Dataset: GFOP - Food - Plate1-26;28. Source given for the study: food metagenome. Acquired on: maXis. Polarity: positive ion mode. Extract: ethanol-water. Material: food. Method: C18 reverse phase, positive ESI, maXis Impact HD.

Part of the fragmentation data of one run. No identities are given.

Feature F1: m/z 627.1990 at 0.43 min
115.0397 3
133.0493 15
153.0405 100
154.0428 6
285.0828 15
624.0316 6

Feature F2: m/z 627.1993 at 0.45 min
115.0384 3
133.0488 16
153.0406 100
154.0423 6
285.0830 16
624.0335 9

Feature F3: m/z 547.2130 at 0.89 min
146.0593 13
159.0903 4
188.0701 100
189.0734 13
205.0977 28
206.1000 9

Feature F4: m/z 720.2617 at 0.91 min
144.0777 2
146.0592 8
162.0554 4
188.0704 100
189.0727 14
190.0500 5
205.0971 43
206.1004 6
222.0763 19
223.0771 2

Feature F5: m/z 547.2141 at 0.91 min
144.0805 2
146.0600 9
159.0912 4
188.0702 100
189.0722 12
205.0970 24
206.0985 4

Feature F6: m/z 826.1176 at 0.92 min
188.0706 21
189.0737 3
203.0526 2
205.0968 13
622.0293 100
623.0329 14

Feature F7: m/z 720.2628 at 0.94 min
146.0609 8
159.0935 2
162.0547 4
188.0708 100
189.0734 11
190.0485 5
205.0966 40
206.0995 6
222.0758 14
223.0783 3
384.1302 2

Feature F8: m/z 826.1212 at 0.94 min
188.0706 25
189.0743 3
205.0972 15
206.1003 3
622.0287 100
623.0330 15
624.0328 3

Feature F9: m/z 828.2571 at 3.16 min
97.0287 16
151.0390 17
162.0544 40
163.0575 3
181.0496 4
190.0497 36
191.0529 4
222.0759 100
223.0786 13
247.0612 16
248.0617 3
265.0692 6
283.0811 7

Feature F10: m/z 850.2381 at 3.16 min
151.0384 3
222.0752 4
467.1219 3
590.1300 1
629.1644 2
688.1834 18
689.1892 6
690.1926 3
704.1468 6
705.1512 3
766.7017 2
847.2366 2
847.7214 1
850.2394 100

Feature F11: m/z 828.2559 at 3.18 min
97.0287 16
151.0392 21
162.0546 40
163.0579 4
181.0487 6
190.0500 39
191.0517 5
222.0760 100
223.0791 13
247.0603 15
265.0703 4
283.0822 7

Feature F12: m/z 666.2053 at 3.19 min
97.0284 3
151.0361 6
162.0555 13
181.0493 4
190.0479 14
222.0768 18
247.0572 4
265.0703 3
540.0103 8
558.0120 3
622.0277 100
623.0319 16
624.0380 3
646.3807 3

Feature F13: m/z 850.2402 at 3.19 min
97.0297 2
222.0775 5
590.1145 2
629.1687 2
688.1028 2
688.1855 18
689.1900 7
850.2379 100

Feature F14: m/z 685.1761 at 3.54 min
97.0296 22
151.0375 34
162.0551 41
190.0470 22
222.0758 100
244.0544 19
247.0526 17
467.1242 35
622.0276 46
623.0294 27

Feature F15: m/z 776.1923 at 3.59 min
85.0356 6
129.0520 10
303.0470 41
304.0525 15
319.0239 5
324.0272 7
330.0867 5
331.0974 15
477.1552 100
478.1568 12
495.0775 6
519.0150 8
649.1119 22
650.1003 5

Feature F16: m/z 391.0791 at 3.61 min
98.9754 9
143.0026 9
161.0115 7
177.0079 13
185.0108 9
189.0061 7
203.0201 7
219.0206 10
303.0498 90
304.0513 16
340.9987 7
359.0058 14
377.0172 100
378.0194 22

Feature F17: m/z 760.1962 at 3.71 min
85.0286 9
129.0539 16
147.0648 9
287.0544 29
303.0486 42
331.0989 19
379.0346 7
390.0906 6
477.1573 100
478.1609 16
617.1737 8
633.1128 39
634.1147 12
635.1163 6

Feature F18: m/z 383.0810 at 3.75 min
97.0290 11
143.0018 14
177.0087 12
201.0058 9
219.0163 13
237.0294 9
287.0567 57
288.0591 11
325.0039 14
343.0111 22
361.0249 75
362.0227 23
379.0340 100
380.0354 16

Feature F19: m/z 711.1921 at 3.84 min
162.0549 28
167.0344 9
177.0546 100
190.0506 21
222.0763 31
244.0598 11
245.0796 9
291.0868 18
366.0872 10
380.0672 9
422.0769 12
493.1310 13
616.1342 9
711.1897 11

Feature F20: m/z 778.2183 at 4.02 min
97.0284 12
145.0279 6
162.0537 17
167.0337 23
177.0548 100
178.0576 11
189.0901 4
190.0503 15
222.0765 37
223.0772 5
245.0808 11
291.0875 30
309.0957 7
557.1472 4

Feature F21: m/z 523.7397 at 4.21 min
119.0486 6
136.0748 100
137.0805 9
147.1142 9
159.0905 24
169.0784 7
181.0972 44
182.1010 6
209.0923 31
210.0937 6
298.1222 13
298.1485 7
390.2151 7
499.2673 8

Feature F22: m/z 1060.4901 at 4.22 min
136.0783 10
333.1870 7
365.1079 8
415.2038 8
486.2328 5
498.2186 9
543.2186 7
667.2927 5
672.3231 22
673.3162 9
689.3390 5
1060.4968 100

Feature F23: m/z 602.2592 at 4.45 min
173.1331 18
203.1798 12
233.1555 13
245.1553 12
261.0290 26
272.0643 100
279.0380 89
280.0402 11
321.0492 20
393.0708 40
483.1023 32
521.2309 17
543.1167 13
602.2610 75

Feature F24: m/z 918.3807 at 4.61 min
136.0736 11
181.0997 8
205.0970 11
262.1192 12
286.1175 11
298.1175 14
343.1488 9
454.2072 10
484.2002 11
485.2097 9
530.2095 100
531.2086 25
547.2369 7
575.1338 8

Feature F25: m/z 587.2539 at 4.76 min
173.1318 11
185.1331 11
189.1640 8
219.0190 10
237.0274 9
245.1519 10
257.0601 30
261.0294 21
279.0377 100
280.0413 8
321.0501 58
375.0608 10
453.0923 31
587.2531 24

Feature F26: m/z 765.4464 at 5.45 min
141.0191 19
159.0256 10
189.1638 16
191.1792 97
203.1797 66
205.1936 21
217.1938 12
247.1711 10
249.1855 53
393.3461 11
411.3539 11
439.3589 100
440.3612 37
441.3566 11

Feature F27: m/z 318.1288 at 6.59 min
81.0724 7
98.9747 9
136.9312 46
154.9423 100
172.9521 70
190.9616 63
192.9549 20
210.9663 28
228.9783 62
230.9906 6
237.0271 15
246.9881 16
255.0377 11
256.9702 8

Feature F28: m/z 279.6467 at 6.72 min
86.0963 16
104.1082 17
124.9993 65
136.9302 15
154.9409 17
162.9453 11
172.9528 11
180.9578 12
181.0261 15
184.0727 100
190.9606 14
198.9667 17
216.9793 21
240.0987 26

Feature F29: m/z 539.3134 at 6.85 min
86.0961 5
104.1071 57
105.1088 4
146.9812 18
184.0741 9
240.1001 4
337.2064 10
337.2743 18
473.1990 13
483.2484 100
484.2523 20
502.3302 15
503.3330 4
539.3138 9

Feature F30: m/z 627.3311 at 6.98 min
203.0524 11
241.1257 3
339.2859 3
447.2712 31
448.2757 11
465.2831 43
466.2853 13
467.2897 3
542.0051 5
560.0191 4
623.0371 4
624.0336 37
625.0343 10
627.3355 100

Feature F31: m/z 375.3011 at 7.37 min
95.0609 34
113.0706 100
114.0750 7
375.3032 16

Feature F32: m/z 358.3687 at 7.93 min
120.0684 5
340.3566 13
358.3700 100

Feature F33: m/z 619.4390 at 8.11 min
289.9426 6
331.9525 10
351.9609 8
393.9714 19
413.9770 14
415.9727 12
455.9874 17
457.9843 5
475.9926 23
477.9878 35
540.0058 100
541.0095 7
558.0162 35
619.4387 98

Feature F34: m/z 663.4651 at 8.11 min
147.0807 3
184.0725 5
247.2074 3
337.1041 3
622.0280 13
663.4655 100

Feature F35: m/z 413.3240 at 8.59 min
132.0979 9
154.0873 7
303.2310 8
337.2089 5
413.3248 100

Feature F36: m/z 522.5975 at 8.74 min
184.0740 14
270.3193 2
337.2719 2
522.5959 100

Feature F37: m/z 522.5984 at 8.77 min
151.0745 3
184.0742 16
520.5825 3
522.5964 100

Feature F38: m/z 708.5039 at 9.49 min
177.0529 4
184.0737 4
304.2659 4
705.4760 5
708.5021 100

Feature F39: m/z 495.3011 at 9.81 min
137.0577 1
151.0723 2
152.0777 1
184.0725 1
431.3880 3
432.3925 1
495.2998 100

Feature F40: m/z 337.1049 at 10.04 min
88.0755 100

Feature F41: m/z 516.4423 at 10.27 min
135.1175 6
137.0588 100
138.0623 10
151.0771 7
154.0872 28
165.0890 8
184.0757 6
514.4683 6

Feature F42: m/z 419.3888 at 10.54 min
71.0845 1
85.1011 3
107.0469 2
123.0430 2
125.0586 31
126.0639 3
135.0533 1
137.0612 2
138.0674 5
153.0497 1
189.0032 1
419.3887 100

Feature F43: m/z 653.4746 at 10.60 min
184.0719 2
317.2079 13
318.2068 3
337.2706 4
358.3118 2
373.2302 5
653.4728 100

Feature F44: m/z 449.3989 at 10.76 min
137.0505 1
139.0365 2
152.0814 1
187.0365 20
188.0409 1
405.3715 39
406.3762 11
407.3751 2
431.3919 4
447.2897 1
447.3840 7
449.3990 100

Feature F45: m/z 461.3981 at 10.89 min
124.0521 1
137.0617 1
151.0811 1
165.0931 1
419.3237 1
419.3885 16
420.3913 6
421.3968 1
442.4059 2
443.4117 1
459.3283 1
461.3990 100

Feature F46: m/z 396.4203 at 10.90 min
144.1378 17
396.4206 100

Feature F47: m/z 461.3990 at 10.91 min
137.0591 2
139.0386 1
151.0726 1
155.0366 1
165.0911 1
419.3883 22
420.3931 7
421.3953 2
461.3990 100

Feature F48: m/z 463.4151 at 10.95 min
419.3889 26
420.3922 8
421.3958 1
445.4044 3
446.4113 1
461.3976 3
463.4152 100

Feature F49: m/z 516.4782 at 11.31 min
121.0643 100
122.0687 13
138.0903 32
139.0955 3
516.4783 53

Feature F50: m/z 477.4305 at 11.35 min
307.1091 1
363.1727 1
433.3157 2
433.4034 32
434.4091 10
435.4034 1
459.4183 3
475.4163 1
477.4306 100

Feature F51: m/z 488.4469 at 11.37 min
106.0652 25
177.0892 4
470.4383 100
471.4392 38
472.4193 8
488.4411 13

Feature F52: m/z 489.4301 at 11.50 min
139.0383 3
447.4170 13
448.4203 5
471.4237 3
487.3785 2
489.4300 100

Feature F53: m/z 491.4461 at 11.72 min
447.4213 25
448.4245 9
449.4258 2
471.4170 1
473.4381 3
488.4512 1
491.4457 100

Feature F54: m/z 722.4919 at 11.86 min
495.2656 75
551.3279 100
552.3289 39
599.5031 60
600.5069 24
607.3920 99
608.3945 43
621.4848 78
622.4868 40
663.4529 71
664.4576 37
685.4344 86
686.4360 26
719.4613 39

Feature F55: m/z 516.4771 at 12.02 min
106.0661 22
108.0790 7
151.0747 4
218.1484 7
498.4662 100
499.4695 74
500.4773 14
516.4805 6

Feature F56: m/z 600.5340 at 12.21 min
95.0863 5
151.0744 100
152.0788 12
168.1019 26
600.5364 21

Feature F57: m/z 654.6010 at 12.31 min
245.2250 12
262.2523 67
263.2380 20
280.2628 64
281.2624 15
298.2735 55
316.2819 11
356.3552 13
618.5836 21
619.5789 25
636.5907 100
637.5948 65
638.5964 11
654.6065 17

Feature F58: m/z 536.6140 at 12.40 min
270.3158 3
281.2927 4
282.2802 16
299.3025 6
534.5917 7
536.6129 100

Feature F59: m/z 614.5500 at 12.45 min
137.0598 100
154.0847 49
614.5475 30

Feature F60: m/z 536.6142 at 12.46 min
282.2806 18
283.2776 3
284.3340 3
299.3140 3
534.4554 3
534.6002 4
536.6123 100

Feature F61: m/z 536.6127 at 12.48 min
281.2916 3
282.2786 15
284.3268 4
299.3075 4
534.4667 4
536.6141 100

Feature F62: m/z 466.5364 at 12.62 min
242.2509 3
242.2858 2
466.5345 100

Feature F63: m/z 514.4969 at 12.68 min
105.0703 31
122.0970 30
514.4983 100

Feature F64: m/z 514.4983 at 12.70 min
105.0690 47
106.0700 4
122.0958 30
123.0996 6
514.4974 100

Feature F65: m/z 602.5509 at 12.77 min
137.0590 100
138.0634 14
154.0865 89
155.0902 6
602.5505 33

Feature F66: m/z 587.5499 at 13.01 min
587.5485 100

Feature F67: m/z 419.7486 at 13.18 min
86.0954 21
124.9999 41
130.9996 22
163.0158 46
169.0167 23
174.9894 40
181.0247 24
184.0741 100
185.0114 23
189.0056 58
191.0009 21
199.0002 20
203.0197 23
225.0439 20

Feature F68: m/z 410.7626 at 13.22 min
86.0968 4
124.9999 7
163.0155 11
180.9567 3
184.0740 6
198.9666 3
216.9778 4
319.1943 18
320.1987 4
337.2049 100
338.2086 22
339.2121 3
355.2155 17
356.2176 4

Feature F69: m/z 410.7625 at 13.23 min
86.0965 5
124.9992 8
163.0153 12
181.0253 3
184.0727 5
198.9673 4
216.9789 4
319.1942 20
320.1976 4
337.2048 100
338.2082 21
339.2116 4
355.2159 18
356.2188 3

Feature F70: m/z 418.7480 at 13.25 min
86.0973 24
125.0001 26
163.0153 43
181.0266 17
184.0727 41
189.0051 15
255.0674 13
331.1342 15
333.1513 46
334.1566 13
335.1665 100
336.1706 21
351.1616 23
353.1788 20

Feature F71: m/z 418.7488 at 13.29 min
86.0979 16
125.0004 19
163.0163 34
181.0257 12
184.0741 29
255.0704 10
256.0021 7
331.1367 21
333.1533 47
334.1610 12
335.1666 100
336.1697 25
351.1602 27
353.1778 23
